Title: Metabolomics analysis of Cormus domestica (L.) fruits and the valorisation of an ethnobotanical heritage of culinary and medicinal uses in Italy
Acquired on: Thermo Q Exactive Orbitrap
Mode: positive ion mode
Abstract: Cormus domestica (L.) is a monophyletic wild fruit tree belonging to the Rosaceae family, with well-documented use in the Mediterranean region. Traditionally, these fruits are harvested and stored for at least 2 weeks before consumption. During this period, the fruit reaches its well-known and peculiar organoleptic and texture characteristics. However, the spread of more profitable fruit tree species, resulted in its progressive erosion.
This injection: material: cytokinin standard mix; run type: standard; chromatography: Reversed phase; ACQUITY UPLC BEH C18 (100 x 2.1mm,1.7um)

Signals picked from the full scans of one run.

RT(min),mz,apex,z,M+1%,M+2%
10.75,162.9914,1.1e6,-,-,-
10.75,293.2472,8.0e5,-,-,-
10.75,585.4762,5.0e5,-,-,-
10.75,427.3891,4.0e5,-,-,-
10.75,194.1178,2.8e5,-,-,-
10.76,149.0065,6.2e5,-,-,-
10.76,379.2815,2.1e6,1,21,-
10.76,421.2534,6.8e5,-,-,-
10.76,331.2841,6.5e5,-,-,-
10.76,415.2361,6.4e5,-,-,-
10.76,369.2398,6.1e5,-,-,-
10.76,209.0330,3.2e5,-,-,-
10.76,159.0157,3.2e5,-,-,-
10.76,278.8929,2.8e5,-,-,-
10.77,348.3105,3.7e5,-,-,-
10.77,157.0019,2.6e5,-,-,-
10.78,551.3908,2.9e5,-,-,-
10.78,149.0182,5.0e5,-,-,-
10.79,363.2504,1.0e6,-,-,-
10.79,149.0069,6.2e5,-,-,-
10.79,135.9924,2.8e5,-,-,-
10.79,98.9612,3.4e5,-,-,-
10.79,140.9955,3.0e5,-,-,-
10.80,325.2111,1.1e6,-,-,-
10.80,319.1945,6.5e5,-,-,-
10.80,365.2000,4.2e5,-,-,-
10.80,343.1608,3.9e5,-,-,-
10.80,451.3389,3.4e5,-,-,-
10.80,118.0773,3.2e5,-,-,-
10.80,164.9465,2.7e5,-,-,-
10.80,384.3105,1.9e6,1,24,-
10.80,162.9914,1.3e6,-,-,-
10.80,265.1796,1.1e6,-,-,-
10.80,400.3049,1.0e6,-,-,-
10.80,135.0802,8.9e5,-,-,-
10.80,159.1166,8.0e5,-,-,-
10.80,160.1245,4.6e5,-,-,-
10.80,175.1115,2.8e5,-,-,-
10.81,141.9584,1.1e6,-,-,-
10.81,127.1227,2.6e5,-,-,-
10.81,265.2524,2.9e5,-,-,-
10.82,325.2710,2.2e6,1,20,-
10.82,113.0595,2.8e5,-,-,-
10.82,167.1069,2.7e5,-,-,-
10.82,395.2554,8.6e5,-,-,-
10.82,374.3262,7.0e5,-,-,-
10.82,357.2994,6.5e5,-,-,-
10.82,441.2520,6.2e5,-,-,-
10.82,447.2690,4.3e5,-,-,-
10.82,259.0938,3.6e5,-,-,-
10.82,339.2886,3.1e5,-,-,-
10.82,285.1670,3.0e5,-,-,-
10.83,149.0229,1.4e6,-,-,-
10.83,370.3012,4.3e5,-,-,-
10.83,303.2892,2.9e5,-,-,-
10.83,87.0831,2.6e5,-,-,-
10.84,336.2318,1.6e6,-,-,-
10.84,250.1775,3.7e5,-,-,-
10.84,171.0624,3.3e5,-,-,-
10.84,201.0729,3.1e5,-,-,-
10.84,216.9993,2.9e5,-,-,-
10.85,408.3079,1.5e6,1,24,-
10.85,228.1955,7.7e5,-,-,-
10.85,363.2865,4.0e5,-,-,-
10.85,169.0465,3.2e5,-,-,-
10.85,167.0675,3.2e5,-,-,-
10.85,187.0575,2.9e5,-,-,-
10.85,270.2789,2.9e5,-,-,-
10.85,268.2634,2.9e5,-,-,-
10.85,262.9158,2.7e5,-,-,-
10.85,293.2086,2.6e5,-,-,-
10.85,141.0908,3.7e5,-,-,-
10.85,155.1062,3.5e5,-,-,-
10.85,162.9068,2.6e5,-,-,-
10.86,573.1464,3.8e5,-,-,-
10.86,149.0342,3.1e5,-,-,-
10.86,307.2605,3.0e5,-,-,-
10.86,153.1272,2.7e5,-,-,-
10.86,466.5341,2.4e6,1,37,-
10.86,149.9717,2.8e5,-,-,-
10.87,384.3467,3.1e5,-,-,-
10.87,217.0469,2.6e5,-,-,-
10.87,155.1063,3.2e5,-,-,-
10.87,283.1513,2.7e5,-,-,-
10.88,406.3287,1.8e6,1,30,-
10.88,377.2116,1.1e6,-,-,-
10.88,172.0940,2.7e5,-,-,-
10.89,149.0070,7.4e5,-,-,-
10.89,305.2449,1.1e6,-,-,-
10.89,202.9458,3.1e5,-,-,-
10.90,141.9584,1.2e6,-,-,-
10.90,162.9914,9.8e5,-,-,-
10.90,411.2502,8.2e5,-,-,-
10.90,317.2447,3.9e5,-,-,-
10.90,191.0312,3.5e5,-,-,-
10.90,331.2249,3.2e5,-,-,-
10.90,230.9660,3.1e5,-,-,-
10.90,263.2367,2.7e5,-,-,-
10.90,339.2869,3.0e5,-,-,-
10.90,129.9593,2.8e5,-,-,-
